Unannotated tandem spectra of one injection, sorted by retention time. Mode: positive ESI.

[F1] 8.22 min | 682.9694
103.0441[55]
115.0791[34]
117.0952[100]
175.1360[80]
186.1275[32]
233.1768[37]
361.1860[33]
389.2513[28]
477.2685[39]
535.3112[29]
593.3492[45]
651.3920[34]
679.4606[40]
679.9594[29]

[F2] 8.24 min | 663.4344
103.0444[3]
117.0959[5]
157.1086[2]
175.1362[3]
233.1796[3]
313.1977[2]
375.1993[2]
389.2484[2]
433.2398[3]
447.2964[2]
491.2840[3]
607.3690[2]
661.4617[3]
663.4310[100]

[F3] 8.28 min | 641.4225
115.0808[2]
117.0588[2]
117.0971[5]
175.1357[5]
233.1759[3]
389.2126[2]
389.2508[2]
447.2592[5]
505.2966[2]
563.3445[2]
612.4158[3]
612.9163[3]
621.3825[2]
641.4173[100]

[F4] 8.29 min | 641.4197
87.0480[2]
117.0602[2]
117.0961[5]
157.1048[2]
175.1367[3]
389.2179[3]
389.2567[3]
447.2577[4]
505.2988[5]
563.3469[2]
612.4193[4]
612.9180[3]
621.3825[3]
641.4181[100]

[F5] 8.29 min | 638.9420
117.0950[100]
157.1094[36]
157.1251[33]
175.1361[86]
233.1774[39]
389.2190[60]
447.2571[45]
447.2947[38]
505.2906[32]
563.3445[37]
581.2427[44]
612.4125[52]
612.9196[44]
621.3801[34]

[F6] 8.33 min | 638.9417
117.0591[25]
117.0967[38]
133.0912[27]
337.0254[29]
389.2169[31]
393.0878[27]
447.2592[42]
505.2984[25]
581.2440[100]
582.2491[27]
612.4142[36]
612.9191[28]
635.4305[40]
637.3036[27]

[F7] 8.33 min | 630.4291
99.0839[58]
115.0785[35]
117.0581[50]
117.0955[100]
157.1241[42]
175.1356[58]
233.1772[33]
389.2186[48]
447.2604[32]
448.2605[44]
505.2992[61]
563.3436[50]
627.4089[38]
628.3918[32]

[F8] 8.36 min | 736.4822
117.0959[9]
157.1083[5]
157.1257[3]
175.1349[7]
186.1270[4]
233.1804[3]
313.2027[3]
389.2529[4]
405.2107[3]
447.2938[3]
579.3382[4]
637.3764[3]
695.4191[3]
736.4783[100]

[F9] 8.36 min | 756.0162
99.0857[28]
117.0950[83]
157.1071[28]
157.1278[31]
175.1367[59]
233.1782[34]
389.2540[24]
447.2931[23]
565.3184[25]
623.3611[28]
739.4515[29]
752.5045[100]
753.0095[57]
753.5126[25]

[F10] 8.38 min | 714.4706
103.0446[3]
117.0953[8]
157.1096[2]
175.1366[6]
186.1275[2]
233.1783[3]
331.2097[2]
389.2544[4]
419.2237[3]
477.2698[2]
535.3077[3]
651.3933[2]
709.4306[3]
714.4660[100]

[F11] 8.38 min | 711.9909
103.0422[41]
115.0798[32]
117.0948[100]
157.1246[39]
175.1362[92]
186.1280[32]
233.1773[61]
389.2534[32]
419.2287[41]
447.2958[39]
535.3101[34]
593.3522[35]
651.3941[36]
709.4359[39]

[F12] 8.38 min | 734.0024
87.0486[27]
99.0845[30]
103.0436[33]
115.0806[27]
117.0952[100]
157.1266[43]
175.1358[91]
233.1753[35]
313.2013[34]
389.2521[43]
447.2953[38]
463.2530[26]
695.4153[33]
730.4906[57]

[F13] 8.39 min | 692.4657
103.0438[50]
108.0903[39]
117.0952[100]
157.1078[50]
157.1263[47]
175.1365[64]
186.1302[32]
233.1769[34]
389.2521[60]
433.2418[42]
447.2942[36]
491.2848[38]
607.3726[43]
665.4117[38]

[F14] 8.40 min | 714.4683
103.0440[3]
117.0955[8]
157.1073[3]
157.1251[3]
175.1366[4]
331.2133[3]
389.2528[4]
419.2293[3]
477.2657[3]
535.3102[3]
593.3514[3]
651.3951[3]
709.4332[3]
714.4666[100]

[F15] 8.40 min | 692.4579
103.0436[3]
117.0957[7]
157.1257[3]
175.1370[7]
233.1759[3]
375.2023[4]
389.2526[3]
433.2454[3]
447.2912[3]
491.2814[3]
549.3288[4]
607.3694[4]
665.4089[3]
692.4534[100]

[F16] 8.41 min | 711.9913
103.0437[45]
115.0805[45]
117.0960[100]
157.1269[49]
175.1373[97]
233.1784[79]
361.1857[42]
389.2560[42]
447.2942[51]
535.3147[48]
708.4792[54]
708.7886[41]
709.1229[46]
709.4528[58]

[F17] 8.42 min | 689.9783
87.0485[31]
117.0953[100]
133.0898[26]
157.1274[25]
175.1370[86]
233.1783[46]
331.2106[23]
375.2006[34]
389.2502[35]
433.2467[49]
491.2832[27]
549.3245[35]
607.3641[40]
665.4037[33]

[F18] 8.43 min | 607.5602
109.1055[9]
121.1058[8]
123.1217[8]
135.1212[11]
149.1370[13]
163.1528[10]
189.1674[12]
203.1822[13]
205.1985[11]
217.1979[8]
257.2294[12]
285.2606[13]
369.3542[100]
370.3582[31]

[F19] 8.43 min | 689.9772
115.0804[54]
117.0946[95]
157.1248[39]
175.1372[100]
233.1767[45]
313.2025[31]
375.2029[33]
389.2538[49]
433.2419[42]
447.3004[38]
491.2856[35]
607.3688[48]
665.4108[36]
686.4584[40]

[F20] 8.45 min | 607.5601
109.1056[12]
121.1056[9]
135.1209[13]
149.1364[15]
163.1523[11]
189.1667[14]
203.1823[13]
205.1990[11]
217.1979[10]
243.2142[10]
257.2292[13]
285.2599[14]
369.3538[100]
370.3569[29]

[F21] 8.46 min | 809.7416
135.1198[6]
149.1364[8]
163.1532[6]
179.1829[7]
189.1674[9]
203.1826[10]
205.1979[8]
217.1983[9]
243.2133[5]
257.2297[9]
259.2439[6]
285.2602[11]
369.3542[100]
370.3575[32]

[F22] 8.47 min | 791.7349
117.0951[9]
149.1366[13]
163.1510[9]
175.1381[9]
179.1848[9]
189.1679[11]
203.1833[13]
205.1983[12]
285.2592[11]
369.3539[100]
370.3585[35]
788.0174[72]
788.5151[49]
789.0176[19]

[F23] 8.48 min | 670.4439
117.0585[3]
117.0949[9]
175.1370[6]
186.1274[3]
389.2133[4]
389.2527[5]
447.2579[3]
447.2950[4]
505.3028[3]
563.3422[2]
621.3779[3]
641.4371[3]
641.9416[3]
670.4378[100]

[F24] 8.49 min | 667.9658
117.0580[46]
117.0952[100]
157.1273[36]
175.1352[60]
233.1773[46]
389.2130[36]
447.2612[40]
505.2986[31]
563.3434[33]
621.3834[33]
664.7681[83]
665.0955[96]
665.4368[69]
665.7725[39]

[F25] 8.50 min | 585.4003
89.0664[34]
117.0955[100]
133.0901[61]
144.0820[31]
175.1366[72]
233.1765[29]
331.2125[29]
389.2492[87]
447.2944[74]
505.3363[32]
553.3171[39]
563.3774[33]
578.3581[36]
583.3857[31]

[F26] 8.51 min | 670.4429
117.0583[3]
117.0948[5]
157.1077[3]
175.0998[2]
175.1374[4]
331.2108[2]
389.2168[3]
389.2513[4]
447.2888[3]
505.3052[4]
563.3456[3]
621.3837[4]
641.4318[3]
670.4380[100]

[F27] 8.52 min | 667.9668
117.0957[71]
157.1227[32]
175.1347[70]
389.2190[43]
389.2487[39]
447.2576[37]
505.3035[32]
563.3392[29]
641.9429[28]
664.4456[25]
664.7601[100]
665.1000[98]
665.4332[73]
665.7632[33]

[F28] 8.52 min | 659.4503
99.0845[34]
115.0806[35]
117.0952[100]
133.0896[38]
157.1279[36]
175.1352[68]
233.1744[32]
389.2167[56]
447.2569[57]
447.2900[44]
505.2976[46]
563.3378[44]
621.3839[33]
659.4461[31]

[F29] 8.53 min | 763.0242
99.0842[24]
103.0429[24]
115.0796[31]
117.0951[100]
157.1089[26]
157.1259[25]
175.1374[64]
186.1279[22]
233.1769[45]
389.2529[21]
447.2954[24]
579.3362[18]
637.3769[21]
695.4199[28]

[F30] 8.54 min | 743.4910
117.0953[11]
157.1080[4]
157.1255[4]
175.1368[8]
186.1297[5]
233.1782[5]
389.2531[4]
419.2245[4]
447.2939[5]
477.2675[3]
535.3078[3]
651.3896[5]
709.4390[4]
743.4868[100]

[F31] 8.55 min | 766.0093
103.0441[4]
117.0955[11]
157.1072[5]
175.1366[5]
186.1278[6]
233.1760[4]
389.2538[5]
405.2114[5]
447.2961[4]
521.2953[4]
637.3794[5]
695.4162[4]
753.4604[4]
766.0016[100]

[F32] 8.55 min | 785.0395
99.0849[14]
115.0798[15]
117.0957[56]
157.1256[24]
175.1363[38]
233.1771[18]
389.2533[13]
447.2973[14]
565.3217[14]
681.4048[14]
739.4435[13]
781.0284[41]
781.5264[100]
782.0242[26]

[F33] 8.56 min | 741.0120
99.0844[29]
103.0444[39]
115.0788[26]
117.0951[100]
157.1242[40]
175.1359[87]
186.1280[32]
233.1782[45]
389.2520[27]
419.2281[32]
447.2945[44]
477.2717[27]
651.3941[29]
709.4373[33]

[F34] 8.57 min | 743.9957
117.0952[10]
157.1069[5]
175.1367[8]
186.1296[4]
233.1787[4]
389.2529[6]
419.2262[4]
447.2942[6]
477.2666[4]
505.3350[4]
593.3499[4]
651.3919[6]
709.4366[7]
743.9897[100]

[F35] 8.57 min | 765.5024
99.0848[4]
103.0429[3]
117.0955[13]
157.1087[4]
157.1264[4]
175.1369[7]
186.1259[5]
233.1780[4]
389.2539[5]
405.2120[5]
447.2935[5]
579.3362[3]
753.4595[3]
765.5014[100]

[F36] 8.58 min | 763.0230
103.0436[31]
115.0804[32]
117.0949[93]
157.1265[29]
175.1356[60]
186.1280[30]
233.1786[30]
405.2155[31]
447.2968[34]
695.4163[32]
753.4548[37]
759.0095[54]
759.5112[100]
760.0178[43]

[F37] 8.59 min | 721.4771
103.0435[3]
115.0792[3]
117.0951[10]
175.1363[6]
186.1254[3]
233.1780[4]
433.2440[4]
447.2939[5]
491.2813[4]
505.3369[3]
549.3281[4]
607.3726[4]
665.4120[3]
721.4734[100]

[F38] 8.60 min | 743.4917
103.0426[4]
117.0945[9]
157.1087[3]
175.1364[8]
186.1274[5]
233.1770[6]
331.2097[3]
389.2518[4]
419.2302[3]
447.2950[6]
505.3373[3]
535.3072[3]
709.4362[4]
743.4868[100]

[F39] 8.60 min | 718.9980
99.0861[32]
103.0430[31]
115.0804[31]
117.0949[100]
157.1270[41]
175.1365[99]
186.1274[28]
233.1771[37]
389.2535[29]
433.2422[34]
447.2947[30]
491.2881[34]
549.3243[32]
665.4053[32]

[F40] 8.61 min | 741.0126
99.0844[42]
115.0794[37]
117.0947[95]
157.1247[49]
175.1359[82]
233.1762[49]
389.2552[31]
447.2931[33]
505.3353[36]
651.3951[32]
709.4326[33]
737.5004[100]
738.0070[32]
738.5018[29]

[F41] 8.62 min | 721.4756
99.0856[4]
103.0429[5]
117.0949[7]
157.1074[3]
157.1263[3]
175.1367[8]
389.2503[5]
433.2428[4]
447.2937[5]
491.2848[3]
549.3257[4]
607.3660[4]
665.4061[4]
721.4739[100]

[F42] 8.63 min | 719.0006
87.0512[30]
99.0859[41]
103.0435[34]
115.0783[34]
117.0954[100]
157.1261[34]
175.1358[82]
186.1275[30]
233.1771[47]
389.2519[43]
447.2907[30]
549.3297[29]
665.4087[35]
715.4791[39]

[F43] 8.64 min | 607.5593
109.1052[12]
117.0959[21]
123.1201[13]
135.1206[19]
189.1688[12]
217.1979[14]
243.2141[15]
257.2308[15]
367.3367[13]
369.3543[100]
370.3575[34]
385.3500[34]
389.2546[18]
403.3606[21]

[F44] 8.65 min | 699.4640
117.0950[9]
133.0901[3]
157.1271[3]
175.1371[5]
233.1761[4]
389.2144[3]
389.2512[3]
447.2599[3]
447.2936[3]
505.2999[4]
563.3676[4]
621.3823[3]
679.4269[4]
699.4595[100]

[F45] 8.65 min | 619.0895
89.0646[32]
99.0857[40]
117.0953[100]
133.0905[60]
157.1250[58]
175.1360[68]
233.1767[44]
389.2526[99]
447.2950[57]
455.2794[40]
481.2649[48]
505.3365[66]
539.3060[42]
597.3474[36]

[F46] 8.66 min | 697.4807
117.0588[42]
117.0952[71]
157.1272[38]
175.1365[100]
233.1778[60]
313.2001[38]
389.2210[37]
389.2546[74]
447.2604[41]
447.2881[42]
563.3517[44]
621.3872[45]
670.4590[39]
679.4255[38]

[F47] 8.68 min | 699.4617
117.0945[8]
157.1078[3]
157.1256[2]
175.1371[5]
233.1780[4]
389.2183[3]
389.2518[5]
447.2619[4]
447.2872[4]
505.2996[2]
563.3375[4]
621.3837[5]
679.4296[4]
699.4604[100]

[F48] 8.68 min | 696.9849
117.0600[38]
117.0955[77]
157.1263[44]
175.1364[100]
233.1771[55]
389.2167[53]
389.2516[40]
447.2613[55]
447.2906[44]
505.3110[42]
505.3332[46]
563.3452[45]
621.3813[49]
679.4293[38]

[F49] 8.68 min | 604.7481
89.0646[43]
115.0804[37]
117.0953[100]
157.1119[51]
175.1384[96]
331.2069[54]
369.3532[43]
389.2532[82]
437.2383[54]
447.2947[97]
505.3383[55]
506.3401[38]
553.3207[52]
563.3725[52]

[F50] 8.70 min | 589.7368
117.0954[100]
175.1351[54]
177.1169[43]
331.2097[41]
371.2390[47]
389.2518[77]
393.2086[36]
447.2904[56]
451.2575[37]
498.3129[34]
505.3365[68]
563.3739[60]
567.3391[70]
587.5449[60]

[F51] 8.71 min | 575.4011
99.0848[40]
117.0949[76]
133.0913[34]
175.1360[35]
233.1820[25]
255.1604[22]
313.2046[28]
349.1826[46]
389.2521[100]
447.2921[88]
476.3006[23]
505.3297[86]
563.3680[46]
573.3783[25]

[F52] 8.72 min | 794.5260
99.0855[4]
103.0432[4]
117.0949[9]
157.1074[4]
157.1259[4]
175.1366[9]
186.1275[5]
233.1771[4]
389.2502[4]
447.2932[5]
637.3763[4]
695.4187[6]
753.4604[4]
794.5203[100]

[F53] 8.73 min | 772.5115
103.0432[4]
117.0954[10]
157.1257[4]
175.1363[6]
186.1270[4]
233.1783[4]
389.2511[4]
447.2910[5]
535.3084[4]
593.3516[5]
651.3926[3]
709.4336[5]
767.4804[3]
772.5073[100]

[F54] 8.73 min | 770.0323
99.0852[34]
103.0441[27]
117.0952[100]
157.1261[42]
175.1364[78]
186.1274[47]
205.1094[32]
233.1765[42]
419.2251[31]
447.2961[40]
593.3514[27]
651.3939[28]
709.4393[32]
767.4816[30]

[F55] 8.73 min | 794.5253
117.0962[8]
157.1083[4]
157.1255[5]
175.1373[8]
186.1261[4]
233.1776[6]
313.2022[4]
389.2513[5]
447.2928[7]
579.3328[4]
637.3810[4]
695.4190[6]
753.4662[4]
794.5206[100]

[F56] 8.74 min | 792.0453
99.0851[34]
115.0797[40]
117.0954[100]
157.1060[31]
157.1263[35]
175.1364[74]
233.1796[36]
389.2542[39]
447.2944[39]
505.3331[30]
695.4156[30]
753.4630[34]
788.0301[30]
788.5324[49]

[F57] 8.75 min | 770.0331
99.0851[38]
103.0428[43]
115.0800[36]
117.0952[100]
157.1255[39]
175.1363[70]
186.1277[36]
233.1774[46]
389.2522[37]
447.2924[49]
535.3094[37]
651.3909[35]
709.4329[31]
767.4814[39]

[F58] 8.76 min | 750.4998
117.0950[8]
157.1263[3]
175.1358[7]
233.1772[4]
389.2529[4]
447.2925[4]
549.3237[3]
665.4086[4]
723.4503[4]
747.4833[11]
747.8196[11]
748.1562[9]
748.4895[5]
750.4943[100]

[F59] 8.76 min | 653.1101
99.0845[41]
115.0803[47]
117.0941[70]
133.0894[54]
144.0795[45]
157.1260[46]
175.1360[100]
177.1142[57]
233.1770[41]
389.2520[36]
447.2962[66]
505.3326[46]
563.3817[44]
621.4203[35]

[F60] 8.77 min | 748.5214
115.0801[29]
117.0952[67]
157.1272[47]
175.1361[79]
233.1779[54]
375.2014[29]
389.2512[37]
447.2965[44]
505.3345[30]
665.4068[36]
723.4515[37]
744.8504[53]
745.1808[100]
745.5144[54]

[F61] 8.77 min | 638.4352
89.0657[28]
99.0837[52]
115.0794[39]
117.0949[100]
133.0889[50]
157.1262[31]
175.1367[71]
177.1160[34]
233.1788[29]
389.2526[42]
447.2956[47]
477.3040[29]
505.3336[46]
563.3773[34]

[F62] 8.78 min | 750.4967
117.0951[7]
175.1356[7]
233.1774[3]
389.2530[5]
433.2437[4]
447.2938[4]
549.3292[4]
665.4039[4]
723.4507[5]
747.4852[11]
747.8185[12]
748.1552[8]
748.4895[4]
750.4939[100]

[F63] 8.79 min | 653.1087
115.0800[41]
117.0947[94]
133.0897[60]
157.1264[46]
175.1367[100]
177.1154[44]
233.1784[41]
331.2097[39]
389.2532[57]
447.2949[63]
505.3368[56]
525.2944[39]
621.4183[44]
641.3712[52]

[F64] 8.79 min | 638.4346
99.0856[31]
115.0811[25]
117.0950[100]
133.0905[55]
157.1269[34]
175.1372[53]
177.1137[35]
233.1794[25]
389.2509[52]
447.2904[66]
484.2941[28]
505.3388[42]
539.3040[25]
563.3753[37]

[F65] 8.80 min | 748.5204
103.0435[25]
117.0954[42]
175.1364[47]
233.1773[43]
447.2912[28]
491.2873[27]
505.3310[26]
549.3289[23]
723.4473[26]
744.8477[56]
745.1809[100]
745.5170[81]
745.8509[36]
746.1821[23]

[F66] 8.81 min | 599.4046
117.0952[42]
175.1359[68]
313.2015[32]
331.2139[25]
363.1647[26]
389.2495[59]
421.2049[27]
447.2935[52]
505.3355[42]
563.3743[26]
595.3422[29]
596.0607[65]
596.3910[100]
596.7253[48]

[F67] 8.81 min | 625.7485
99.0856[10]
117.0958[24]
133.0899[15]
175.1370[14]
313.1991[10]
331.2091[9]
389.2531[17]
447.2956[19]
491.3083[12]
505.3371[13]
563.3764[12]
621.4172[9]
623.0453[12]
625.7433[100]

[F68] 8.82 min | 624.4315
87.0485[20]
117.0947[56]
133.0898[28]
175.1363[25]
313.2004[21]
389.2517[30]
437.2362[23]
447.2960[46]
495.2779[20]
505.3347[36]
553.3198[21]
611.3615[35]
621.4141[24]
622.0308[100]

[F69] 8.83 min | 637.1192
99.0852[34]
115.0804[43]
117.0965[100]
175.1374[83]
233.1793[35]
313.2007[45]
389.2546[99]
447.2944[79]
481.2665[43]
505.3371[86]
563.3739[41]
634.7409[44]
635.0734[43]
635.4119[44]

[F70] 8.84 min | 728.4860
99.0853[3]
117.0578[5]
117.0951[11]
175.1371[9]
233.1786[4]
313.2020[3]
389.2168[4]
389.2509[4]
447.2617[5]
447.2928[6]
505.3312[5]
563.3430[4]
679.4299[3]
728.4814[100]

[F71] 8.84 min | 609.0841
115.0802[54]
117.0955[100]
133.0896[79]
175.1367[67]
177.1159[42]
313.2014[43]
331.2129[43]
371.2444[41]
389.2537[77]
447.2966[78]
505.3396[74]
509.2971[44]
563.3785[57]
567.3378[43]

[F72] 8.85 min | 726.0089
108.0903[29]
115.0787[29]
117.0593[29]
117.0951[89]
157.1250[35]
175.1370[100]
186.1251[29]
233.1764[44]
291.2178[32]
389.2192[34]
389.2505[33]
447.2546[30]
447.2955[46]
505.3066[37]

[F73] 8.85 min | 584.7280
117.0973[19]
299.1416[100]
300.1427[19]
313.2006[13]
331.2135[14]
377.1799[19]
389.2527[28]
447.2944[17]
505.3324[15]
581.3827[29]
581.7149[26]
582.0518[31]
582.3696[33]
582.8677[21]

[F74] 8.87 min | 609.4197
99.0859[39]
117.0950[95]
175.1371[66]
313.2007[49]
331.2094[41]
389.2544[100]
393.2119[43]
411.2502[37]
447.2931[99]
451.2521[38]
505.3358[85]
509.2935[36]
563.3759[55]
567.3377[46]

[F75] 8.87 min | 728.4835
99.0848[3]
117.0950[9]
157.1086[4]
157.1258[5]
175.1364[6]
233.1785[4]
389.2169[3]
389.2522[5]
447.2600[4]
447.2936[5]
505.3337[4]
621.3787[4]
679.4318[4]
728.4819[100]

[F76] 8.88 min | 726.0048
115.0802[35]
117.0955[100]
175.1349[58]
186.1258[35]
233.1782[28]
389.2148[36]
389.2516[38]
447.2924[46]
505.3018[30]
505.3338[30]
563.3690[36]
621.3873[30]
699.4791[27]
722.4994[44]

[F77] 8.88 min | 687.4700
89.0644[30]
99.0852[34]
115.0789[38]
117.0958[100]
133.0909[51]
144.0810[47]
157.1253[45]
175.1364[91]
177.1164[45]
447.2910[30]
609.3819[27]
639.3950[30]
681.4467[28]
684.4385[33]

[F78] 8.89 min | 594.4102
89.0655[31]
117.0947[95]
133.0896[51]
175.1361[71]
233.1800[34]
331.2082[32]
349.1863[48]
389.2517[100]
407.2266[36]
447.2926[82]
448.2991[36]
505.3303[59]
563.3771[44]
581.3555[48]

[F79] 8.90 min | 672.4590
89.0646[7]
117.0956[22]
133.0894[14]
157.1261[6]
175.1356[10]
177.1154[8]
447.2894[6]
637.4150[6]
639.3918[5]
669.0988[6]
669.4478[24]
669.9511[19]
670.4573[100]
670.9584[79]

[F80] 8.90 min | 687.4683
87.0494[26]
89.0653[39]
99.0841[31]
115.0790[25]
117.0944[100]
133.0888[48]
157.1261[31]
175.1368[76]
177.1136[38]
233.1764[37]
447.2915[29]
505.3313[28]
630.0932[26]
684.1183[25]

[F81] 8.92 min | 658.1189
87.0483[49]
89.0642[57]
99.0851[52]
117.0961[100]
133.0907[62]
157.1247[52]
175.1364[96]
233.1780[41]
389.2491[44]
393.2132[33]
447.2909[39]
505.3347[34]
653.4125[33]
654.7502[32]

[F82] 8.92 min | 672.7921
99.0848[10]
115.0792[10]
117.0951[26]
133.0897[18]
157.1266[8]
175.1361[17]
177.1158[9]
233.1777[7]
389.2528[8]
447.2878[10]
669.4449[24]
669.9516[15]
670.4559[100]
670.9586[77]

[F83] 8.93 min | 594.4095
117.0950[100]
133.0887[38]
175.1375[54]
331.2049[37]
349.1874[46]
389.2485[94]
447.2909[89]
505.3272[71]
563.3757[40]
581.3503[47]
591.0482[37]
591.3853[42]
591.7167[37]
592.3801[41]

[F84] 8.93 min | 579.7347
117.0952[100]
133.0901[38]
175.1349[55]
233.1783[34]
299.1449[52]
313.2047[27]
331.2119[29]
371.2411[33]
389.2527[77]
390.2556[27]
447.2955[70]
448.2966[32]
483.3073[29]
505.3390[30]

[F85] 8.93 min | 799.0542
103.0429[32]
115.0795[38]
117.0947[100]
157.1261[39]
175.1360[72]
186.1281[36]
233.1753[52]
389.2529[39]
447.2939[42]
535.3080[29]
651.3967[40]
709.4385[29]
795.5378[45]
796.5248[30]

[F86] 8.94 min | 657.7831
87.0485[43]
89.0639[49]
99.0853[46]
115.0794[49]
117.0949[100]
133.0900[64]
157.1256[31]
175.1363[66]
177.1165[43]
233.1770[52]
389.2484[31]
447.2902[44]
505.3365[37]
563.3772[32]

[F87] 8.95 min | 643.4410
87.0485[58]
89.0649[57]
115.0808[69]
117.0948[100]
133.0891[80]
157.1269[62]
175.1381[75]
177.1154[97]
389.2521[57]
447.2900[71]
505.3385[57]
563.3808[48]
595.3690[49]
640.4210[67]

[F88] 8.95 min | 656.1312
87.0507[34]
99.0853[30]
115.0810[39]
117.0953[100]
133.0904[76]
175.1366[90]
177.1142[28]
233.1759[47]
389.2539[37]
447.2902[49]
505.3358[31]
563.3759[28]
653.4034[32]
654.4115[37]

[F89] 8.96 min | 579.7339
87.0501[29]
117.0948[63]
175.1353[39]
177.1146[30]
233.1795[40]
299.1430[100]
305.1568[22]
313.2022[24]
331.2095[44]
389.2511[73]
447.3001[55]
479.2824[32]
505.3351[48]
563.3763[43]

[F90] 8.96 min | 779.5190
87.0490[4]
117.0956[9]
157.1095[4]
157.1238[4]
175.1369[6]
186.1270[4]
233.1768[5]
389.2506[4]
447.2933[5]
505.3339[4]
607.3638[4]
665.4066[4]
723.4554[4]
779.5148[100]

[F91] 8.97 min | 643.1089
87.0478[33]
89.0651[25]
99.0853[34]
115.0794[28]
117.0951[100]
133.0903[65]
157.1278[32]
175.1369[41]
177.1159[48]
389.2497[40]
447.2957[48]
505.3380[27]
563.3722[27]
640.4091[27]

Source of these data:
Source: Mus musculus
Instrument: impact
Sample: time: day 90 post-infection; extract: 50% methanol; treatment: uninfected control; latitude and longitude as deposited: 32.84 N, 117.26 W; method: LC-MS C18 positive ESI, maXis Impact; infection phase: post; health: healthy; material: feces
MassIVE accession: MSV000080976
